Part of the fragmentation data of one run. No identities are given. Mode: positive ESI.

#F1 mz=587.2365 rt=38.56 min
strong (>30%): 570.2056
medium (5-30%): 211.1609 342.0100 568.6909 569.4492
weak (<5%): 212.2531 213.1636 339.9964 340.9640

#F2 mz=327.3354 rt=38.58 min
strong (>30%): 98.9839
medium (5-30%): 153.0699 164.9204 174.9916 215.0684 233.0356 251.0478 293.0642
weak (<5%): 97.9981 101.9634

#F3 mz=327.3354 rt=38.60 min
strong (>30%): 250.9387
medium (5-30%): 174.9875 266.8817 281.1116 285.0528 309.1978 310.1783
weak (<5%): 185.1321 242.2643 291.2151

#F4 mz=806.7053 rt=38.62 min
strong (>30%): 435.3310 748.7128
medium (5-30%): 183.9554 621.5555 665.5133 747.6747 788.4022
weak (<5%): 436.1553 708.5568 719.5095

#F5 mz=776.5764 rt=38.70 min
strong (>30%): 758.6161
medium (5-30%): 183.9713 776.5874
weak (<5%): 185.1105 635.4714 759.4617

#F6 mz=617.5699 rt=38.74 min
strong (>30%): 559.6172 599.4792
medium (5-30%): 263.0975 334.1917 335.2702 469.3586 479.5189 554.5577 591.1095 600.4689

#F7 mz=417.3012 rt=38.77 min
strong (>30%): 334.2407 400.3138
medium (5-30%): 170.0307 206.0204
weak (<5%): 212.2199 214.1875 278.2854 399.3322 401.2270

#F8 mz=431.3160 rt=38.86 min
strong (>30%): 320.8961 348.2374 414.3046 431.3120
medium (5-30%): 170.0450 206.0067 208.9303 318.9391
weak (<5%): 226.2741 292.3552

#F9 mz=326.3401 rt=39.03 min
strong (>30%): 326.3405
weak (<5%): 153.0695 229.1014 233.0356 251.0456 266.9886

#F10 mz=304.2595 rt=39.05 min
strong (>30%): 303.2866 304.2604 304.2989
weak (<5%): 304.1616 304.1812 304.2138 304.3517

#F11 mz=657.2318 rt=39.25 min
strong (>30%): 274.1243 292.0098
medium (5-30%): 204.0917 342.2188 366.2028 454.2191 551.3177 598.6078 638.7203 639.6091

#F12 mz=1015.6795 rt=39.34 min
strong (>30%): 362.2922 637.4891 755.5406 800.5929 856.5494 931.6559 983.9962
medium (5-30%): 580.5287 872.5951 958.5903

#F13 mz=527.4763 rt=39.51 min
strong (>30%): 482.3798 509.4136 510.4454
medium (5-30%): 341.0293 386.2913 437.5287 442.1015 464.4289 467.2333 519.1503

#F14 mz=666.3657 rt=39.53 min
strong (>30%): 509.1839 621.3087
medium (5-30%): 223.0508 271.2048 279.1135 335.1759 433.1525 453.1199 565.2458
weak (<5%): 215.1427

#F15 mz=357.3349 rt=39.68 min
strong (>30%): 269.0885 270.3046 339.3671 340.1901
medium (5-30%): 115.0839 245.2600 267.1019 285.3345 286.9492 321.3901

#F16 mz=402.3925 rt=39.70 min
strong (>30%): 283.2111 317.0077 339.1455 384.4284 385.3069
medium (5-30%): 188.9909 253.2962 260.2827 295.1443 357.3075

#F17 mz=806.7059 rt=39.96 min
strong (>30%): 435.3520 748.5950
medium (5-30%): 183.9782 788.5680 797.5538
weak (<5%): 388.1479 415.2621 621.4580 665.5497 747.4475

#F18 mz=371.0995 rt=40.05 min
strong (>30%): 195.0355 285.0088 339.3249
medium (5-30%): 116.9677 268.9488 310.9955 340.3279 355.0688
weak (<5%): 266.9980 340.0026

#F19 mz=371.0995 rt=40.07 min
strong (>30%): 355.0586
medium (5-30%): 259.1469 329.0327 339.3173
weak (<5%): 195.0562 340.3792 353.3499

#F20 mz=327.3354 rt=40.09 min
strong (>30%): 250.9141
medium (5-30%): 267.1487 271.1897 281.2251 282.0251 299.3387 309.2090 310.2902
weak (<5%): 175.0838 239.1873

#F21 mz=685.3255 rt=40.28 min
strong (>30%): 341.3726 429.1062 430.0897 667.6192
medium (5-30%): 564.6580 611.3556 621.6367 640.6199 643.7022 666.5786

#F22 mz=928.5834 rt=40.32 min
strong (>30%): 286.9282 623.5087
medium (5-30%): 287.9142 664.5557 841.4833
weak (<5%): 624.3965 647.0506 648.2738 663.6360 840.7538

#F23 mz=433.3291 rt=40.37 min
strong (>30%): 127.1702 141.0575 275.0730 289.0306 293.1221 320.8744 322.8837
medium (5-30%): 99.0693 210.9736 307.1725

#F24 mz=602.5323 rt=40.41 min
strong (>30%): 265.1570 539.5765 584.4092
medium (5-30%): 366.3543 385.0828 516.8676 546.1475 557.5521 566.4599 585.1753

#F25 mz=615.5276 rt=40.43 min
strong (>30%): 277.2251 347.7509 358.1274 517.4339 527.6288 579.5502 588.6158 595.3121 597.6317 598.4387

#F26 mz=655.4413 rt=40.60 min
strong (>30%): 597.5938 599.3565 638.3279
medium (5-30%): 311.3892 349.3559 371.8739 535.9985 570.5292 617.4646 623.9437

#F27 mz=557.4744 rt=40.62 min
strong (>30%): 539.5204 540.4509
medium (5-30%): 469.4067 494.4987 499.0860 512.4149 513.7206
weak (<5%): 417.2293 472.4750 521.5935

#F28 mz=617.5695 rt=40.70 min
strong (>30%): 334.1316 559.5457 599.5635
medium (5-30%): 194.0616 425.3943 447.0816 485.5217 519.2693 557.2001 600.5714

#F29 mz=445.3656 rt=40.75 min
strong (>30%): 289.3369 307.2950 362.2831 427.3029 428.3129 445.3636
medium (5-30%): 139.0577 206.0222 409.4129 429.2357

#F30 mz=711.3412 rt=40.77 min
strong (>30%): 694.3851
medium (5-30%): 227.2291 530.4126 612.7549 613.4902 626.6875 650.8307 666.3595 667.4027 693.2606

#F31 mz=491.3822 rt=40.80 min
strong (>30%): 446.3192 473.4604
medium (5-30%): 391.6908 393.7773 407.3060 409.2233 433.0883 447.3593 463.5223 474.4873

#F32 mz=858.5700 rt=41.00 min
strong (>30%): 207.9972 673.5136
medium (5-30%): 120.9657 184.0726 651.5317 771.4813
weak (<5%): 91.0544 110.0208 443.2493 487.2173

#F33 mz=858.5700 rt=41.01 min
strong (>30%): 673.5408 771.5176
medium (5-30%): 207.9551 651.5408 760.6055
weak (<5%): 672.8301 691.5190 717.6561 799.5687 815.0712

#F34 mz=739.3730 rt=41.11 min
strong (>30%): 300.7655 566.4851 598.6171 614.5074 639.3658 640.8964 660.1956 677.6510 695.7091 721.5763

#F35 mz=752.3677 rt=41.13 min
strong (>30%): 184.0438 457.4632 470.3486 473.5123 610.5427 631.5494 653.6327 667.1143 692.6323 733.6482

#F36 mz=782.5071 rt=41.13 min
strong (>30%): 219.1736 260.1636 346.1750
medium (5-30%): 184.0728 303.1693

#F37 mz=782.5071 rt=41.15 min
strong (>30%): 260.1178 346.1393 564.3699
medium (5-30%): 303.1347
weak (<5%): 219.1494 641.5746 723.5569

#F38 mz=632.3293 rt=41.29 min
strong (>30%): 576.3491
medium (5-30%): 162.9538 248.1038 265.3197 285.1169 293.1944 426.3039 464.0310 544.3163 599.4542

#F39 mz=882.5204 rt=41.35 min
strong (>30%): 698.5822
medium (5-30%): 623.5798 697.6655 785.6525
weak (<5%): 699.4114 796.5122 823.6793

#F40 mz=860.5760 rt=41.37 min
strong (>30%): 675.6770 773.5737
medium (5-30%): 207.9339 502.9832 653.6688 719.5554 762.6079 800.4636 801.6500 842.7300

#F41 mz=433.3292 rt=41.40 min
strong (>30%): 127.0375 141.0509 275.0741 289.0918 320.8563
medium (5-30%): 85.0905 99.0544 293.0683 307.1578 322.9296

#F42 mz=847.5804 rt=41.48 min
strong (>30%): 565.5724 566.4834 662.7434 706.6772 718.6355 724.6150 788.5917 804.5044 811.7383 829.7737

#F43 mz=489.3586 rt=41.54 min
strong (>30%): 350.3513 471.3875 472.3667
medium (5-30%): 208.0421 388.3083 406.2843 473.3594
weak (<5%): 206.0334 351.3387 436.3746

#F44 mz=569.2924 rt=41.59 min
strong (>30%): 457.1684
medium (5-30%): 401.1058 513.2305

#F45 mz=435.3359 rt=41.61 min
strong (>30%): 98.9840 154.1222
medium (5-30%): 171.1487 210.9496
weak (<5%): 208.9534

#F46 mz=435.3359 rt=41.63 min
strong (>30%): 320.9770 322.8963 324.9111
medium (5-30%): 127.1216 171.0870 276.0901 277.1270 291.0951 417.4138 418.4296

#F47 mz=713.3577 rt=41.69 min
strong (>30%): 430.3172 449.3639 614.6378 615.6182 650.2848 670.6586 695.6796
medium (5-30%): 309.1926 353.2375 439.9586

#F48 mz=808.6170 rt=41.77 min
strong (>30%): 183.9992 623.5740 667.5958 710.5426 721.3719 749.4823 750.7634 790.6921
medium (5-30%): 255.2139 766.4434

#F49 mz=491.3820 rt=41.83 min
strong (>30%): 350.3122 473.3283 474.3403 491.3865
medium (5-30%): 208.1077 210.0277 390.2379 408.2787 446.3506
weak (<5%): 352.3672

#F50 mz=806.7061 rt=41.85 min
strong (>30%): 435.4054 748.6698
medium (5-30%): 184.0510 538.2700 665.4869 719.4645 747.8252 763.5577 788.7083
weak (<5%): 469.3611

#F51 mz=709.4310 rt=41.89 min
strong (>30%): 369.2741 528.5957 589.6725 611.7582 627.0306 666.8981 673.6654 677.4031 690.6321 691.4827

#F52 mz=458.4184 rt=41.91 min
strong (>30%): 174.0819 325.2796 458.4139
medium (5-30%): 326.2833 440.4052 441.3196
weak (<5%): 156.1350 175.0881 413.3308 442.3249

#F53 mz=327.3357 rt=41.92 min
strong (>30%): 98.9839
medium (5-30%): 153.0695 164.9202 174.9918 215.0696 233.0350 251.0456 266.9870
weak (<5%): 95.0850 229.0982

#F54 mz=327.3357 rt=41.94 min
strong (>30%): 250.9206
medium (5-30%): 197.1518 281.2122 309.2107 310.2430
weak (<5%): 175.0619 249.2742 253.1813 255.1623 267.0473

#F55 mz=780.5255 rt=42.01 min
strong (>30%): 639.5859
medium (5-30%): 184.1140 512.1245 682.5376 699.7798 706.5953 719.5085 721.6022 742.6959 762.6550

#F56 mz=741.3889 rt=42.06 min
strong (>30%): 678.3284 681.5735 723.6876
medium (5-30%): 599.5608 643.5571 656.1195 659.4142 677.5555 682.4587 722.6549

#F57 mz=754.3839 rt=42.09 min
strong (>30%): 184.0727
medium (5-30%): 106.8541 185.0767 254.0426 419.4067 452.0802 571.4655 633.5789 634.5827 708.3995

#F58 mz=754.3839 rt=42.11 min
strong (>30%): 613.1554 655.7083 656.6787 694.7605 695.5095 735.6208
medium (5-30%): 184.1366 393.4200 634.5520 723.3611

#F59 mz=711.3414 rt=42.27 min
strong (>30%): 694.3035
medium (5-30%): 337.3438 612.6234 693.5330
weak (<5%): 364.2154 580.4892 591.6451 613.5838 626.1840 647.6864

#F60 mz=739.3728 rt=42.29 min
strong (>30%): 615.3640 616.2662 640.9292 679.5261 680.6392 694.3704 721.7501 722.7050
medium (5-30%): 675.5430 693.6406

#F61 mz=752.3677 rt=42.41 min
strong (>30%): 653.6169
medium (5-30%): 184.0445 610.6067 611.6417 654.7004 667.2794 708.3961 733.6709 734.4839 735.5099

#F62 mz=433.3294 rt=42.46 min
strong (>30%): 127.0734 141.0364 275.0413 289.0980 320.8627 322.8868
medium (5-30%): 85.1058 149.0202 293.1391 307.1323

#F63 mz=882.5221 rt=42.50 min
strong (>30%): 697.6288
medium (5-30%): 622.6791 784.6119 795.6169
weak (<5%): 282.9387 621.7192 698.4231 794.9536 824.9320

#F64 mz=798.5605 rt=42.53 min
strong (>30%): 780.5720
medium (5-30%): 183.9974 739.5171 755.6083
weak (<5%): 505.4670 674.5789 781.5142

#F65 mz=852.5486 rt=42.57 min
strong (>30%): 183.9939 667.6129
medium (5-30%): 765.5127 834.5547
weak (<5%): 568.3544 793.6693 807.8829

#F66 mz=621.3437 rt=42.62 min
strong (>30%): 415.1598
medium (5-30%): 224.9791 229.0106 239.0260 337.1367 565.2723
weak (<5%): 160.9952 172.9364 281.1413 351.1964

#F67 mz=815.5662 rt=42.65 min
strong (>30%): 184.0729 198.9740 465.2346 487.2181 509.2036
medium (5-30%): 140.9560 389.7443 421.4914 548.9742 632.3252

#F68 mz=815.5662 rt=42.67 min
strong (>30%): 198.9204 465.1999 466.2941 505.3992 531.3268 555.4988 674.5450 717.5906 772.5139 797.4912

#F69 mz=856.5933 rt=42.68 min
strong (>30%): 184.0726 769.4720
medium (5-30%): 119.0848 170.0054 176.9010 207.9965 334.6725 465.2296 485.2014 671.4872

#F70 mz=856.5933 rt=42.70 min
strong (>30%): 671.4901 769.5645
medium (5-30%): 572.2690 715.5916 719.6633 758.5815 770.7036 800.5396 838.6381 839.6584

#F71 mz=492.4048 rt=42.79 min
strong (>30%): 448.3093
medium (5-30%): 447.3144 475.3397
weak (<5%): 433.3437 435.3269 437.3857 476.2959

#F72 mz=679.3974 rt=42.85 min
strong (>30%): 340.1520 375.1362 527.3495 553.3876 579.4352 632.8250 633.8560 659.1654 661.3845 662.6154

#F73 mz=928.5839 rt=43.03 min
strong (>30%): 286.9893
medium (5-30%): 287.9924 623.5007
weak (<5%): 268.9786 305.0000

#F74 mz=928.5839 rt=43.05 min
strong (>30%): 286.9523 623.5349
medium (5-30%): 287.9251 663.6348 664.5272
weak (<5%): 671.3701 672.3650 883.5372

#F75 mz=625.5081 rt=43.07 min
strong (>30%): 313.1887 314.1976 315.2495 368.1518
medium (5-30%): 201.1389 239.1346 294.1870 295.1914 345.2183 369.2938

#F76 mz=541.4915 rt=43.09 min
strong (>30%): 201.0975 496.5741 523.4385 524.2609
medium (5-30%): 287.1407 429.4737 483.2005 484.4486 505.5472 508.2157

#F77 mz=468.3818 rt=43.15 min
strong (>30%): 309.1231 329.1407 365.2173 367.1253
medium (5-30%): 311.2296 423.3407
weak (<5%): 170.9642 450.4243 451.4054 452.3511

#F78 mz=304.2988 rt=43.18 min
strong (>30%): 304.2990
medium (5-30%): 304.2611
weak (<5%): 303.1373 304.1443 304.2132 304.3607

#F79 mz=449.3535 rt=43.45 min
strong (>30%): 85.0802 141.0824 142.0736 290.1551 291.1720 307.3722 308.1508 309.2094 431.3653 432.2806

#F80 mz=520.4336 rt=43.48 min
strong (>30%): 475.2787 503.4610
medium (5-30%): 169.2067 448.1820 456.9714 460.5381 488.4436 502.5182 511.8889
weak (<5%): 478.7382

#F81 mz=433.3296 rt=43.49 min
strong (>30%): 98.9840
medium (5-30%): 149.0229 208.9524 210.9495 350.2410 416.2884
weak (<5%): 208.0693 320.9178

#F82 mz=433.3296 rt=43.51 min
strong (>30%): 275.0910 289.2333 320.9096 322.8829
medium (5-30%): 127.1338 141.0846 148.9898 210.9594 318.8885 416.3253

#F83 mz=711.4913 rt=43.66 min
strong (>30%): 262.2524 263.2558 264.2581
medium (5-30%): 119.0853 251.2559 280.2621 281.2664 532.5386 548.5313
weak (<5%): 250.2521

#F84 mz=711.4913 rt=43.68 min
strong (>30%): 262.2183 263.2003 528.6559 529.4767 530.5949 531.6320 548.7213
medium (5-30%): 532.6039 547.6865 613.3304

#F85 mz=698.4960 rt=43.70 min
strong (>30%): 653.4038
medium (5-30%): 533.4335 600.3992 639.4744
weak (<5%): 229.2240 353.0240 519.4137 640.7403 654.8072

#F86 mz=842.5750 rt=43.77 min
strong (>30%): 622.5193 662.5294 824.6710
medium (5-30%): 603.7483 636.6445 643.6938 648.5176 779.3314 783.7028 806.6802

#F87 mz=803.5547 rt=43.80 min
strong (>30%): 219.1043 220.0910 786.4833
medium (5-30%): 221.1482 618.3939 730.5206 760.5569 785.5062
weak (<5%): 203.0649 561.4020

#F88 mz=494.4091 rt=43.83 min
strong (>30%): 239.2396 330.9726 368.2419 434.4556 436.9850 439.3087 442.3210
medium (5-30%): 476.5546

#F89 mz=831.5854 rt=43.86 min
strong (>30%): 207.9973 646.4858
medium (5-30%): 120.9656 209.0023 219.1735 220.1765 624.5031 672.5027
weak (<5%): 110.0206 184.0723

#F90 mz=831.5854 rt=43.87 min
strong (>30%): 624.5365 646.5503 744.6130 813.6477
medium (5-30%): 208.0190 220.2786 645.5839 733.6726
weak (<5%): 647.4563 743.4915

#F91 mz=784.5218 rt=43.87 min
strong (>30%): 184.0726 219.1734
medium (5-30%): 203.1426 207.9975 220.1772 260.1622 261.1674 346.1743 347.1793 686.4291

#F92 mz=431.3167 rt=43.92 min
strong (>30%): 206.0869 348.2729 414.3723
medium (5-30%): 170.0977 204.0012 226.2202 320.8523 385.2941 403.3556 413.7600

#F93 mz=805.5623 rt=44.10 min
strong (>30%): 370.1636 588.3634
medium (5-30%): 241.1526
weak (<5%): 588.9926

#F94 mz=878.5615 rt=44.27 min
strong (>30%): 693.5862 791.4808 860.6198 861.6338
medium (5-30%): 601.5940 719.6261 737.5702 749.6987 780.7120 834.6387

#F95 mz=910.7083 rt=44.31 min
strong (>30%): 650.5379
medium (5-30%): 311.3707 340.3960 367.2385 368.3757 649.6144 651.2272 725.5547 892.6453
weak (<5%): 652.0623

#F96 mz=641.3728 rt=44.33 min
strong (>30%): 195.0934 365.3652 578.6063 596.6207 623.4712 624.5042
medium (5-30%): 340.1222 341.2948 540.1611 606.2955

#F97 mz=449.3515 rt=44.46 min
strong (>30%): 141.1022 142.1233 290.1416 291.1656 309.1942 431.3770
medium (5-30%): 143.1688 289.2087 308.1816 432.4845

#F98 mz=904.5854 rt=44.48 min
strong (>30%): 286.9202 599.5060
medium (5-30%): 287.9622 859.6337
weak (<5%): 313.3826 640.7365 648.3525 669.6724 843.8099 886.5148

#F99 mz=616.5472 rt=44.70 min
strong (>30%): 264.2200 553.6148 599.4344
medium (5-30%): 217.2317 265.3308 285.1970 323.0311 336.2535 575.1429 598.3690

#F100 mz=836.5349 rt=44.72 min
strong (>30%): 651.7654
medium (5-30%): 508.2671 649.7595 674.2870 818.6481

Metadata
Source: Mus musculus
Mass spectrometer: LTQ Orbitrap Velos
Extract: MPLEx chloroform/methanol, lipid phase
Strain: C57BL/6J
Time: 6 days
Treatment: wild-type West Nile virus
Material: brain cortex
Method: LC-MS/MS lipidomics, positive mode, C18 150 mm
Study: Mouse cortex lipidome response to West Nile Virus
